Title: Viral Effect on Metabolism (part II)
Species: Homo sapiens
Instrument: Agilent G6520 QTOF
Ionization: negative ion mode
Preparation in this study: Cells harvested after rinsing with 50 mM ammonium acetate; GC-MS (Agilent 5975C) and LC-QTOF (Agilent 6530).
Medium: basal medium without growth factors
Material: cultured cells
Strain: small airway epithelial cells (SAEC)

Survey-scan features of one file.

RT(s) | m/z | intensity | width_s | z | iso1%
146 | 487.291 | 1.3e3 | 5 | - | -
146 | 591.338 | 1.2e3 | 6 | - | -
147 | 434.295 | 2.1e3 | 8 | - | -
147 | 369.104 | 1.7e3 | 16 | - | -
149 | 275.220 | 2.2e3 | 16 | - | -
151 | 409.093 | 2.1e3 | 9 | 1 | 23
152 | 194.987 | 1.5e3 | 13 | - | -
153 | 215.041 | 1.3e3 | 5 | - | -
154 | 365.261 | 1.6e3 | 17 | - | -
155 | 287.051 | 2.2e3 | 31 | - | -
155 | 307.015 | 1.9e3 | 51 | - | -
156 | 265.028 | 1.6e3 | 21 | - | -
156 | 269.044 | 1.3e3 | 82 | - | -
157 | 210.917 | 1.6e3 | 42 | - | -
157 | 413.107 | 1.5e3 | 20 | - | -
157 | 386.817 | 1.3e3 | 109 | - | -
157 | 289.115 | 1.1e3 | 15 | - | -
158 | 287.095 | 1.9e3 | 13 | - | -
158 | 158.058 | 1.8e3 | 12 | - | -
158 | 256.091 | 1.3e3 | 24 | - | -
158 | 263.103 | 1.2e3 | 8 | - | -
159 | 254.076 | 1.7e3 | 18 | - | -
160 | 287.099 | 2.3e3 | 19 | - | -
160 | 171.103 | 1.2e3 | 26 | - | -
160 | 580.964 | 1.2e3 | 21 | - | -
161 | 194.061 | 1.5e3 | 7 | - | -
161 | 208.935 | 1.2e3 | 51 | - | -
161 | 465.335 | 1.1e3 | 16 | - | -
165 | 248.052 | 1.8e3 | 22 | - | -
165 | 289.073 | 1.6e3 | 7 | - | -
165 | 194.988 | 1.4e3 | 8 | - | -
165 | 289.119 | 1.3e3 | 38 | - | -
165 | 116.998 | 1.1e3 | 20 | - | -
166 | 286.048 | 2.4e3 | 127 | - | -
166 | 894.944 | 1.8e3 | 11 | - | -
166 | 530.966 | 1.5e3 | 21 | - | -
166 | 257.046 | 1.4e3 | 11 | - | -
166 | 395.260 | 1.3e3 | 30 | - | -
166 | 285.259 | 1.3e3 | 16 | - | -
167 | 409.273 | 1.5e3 | 15 | - | -
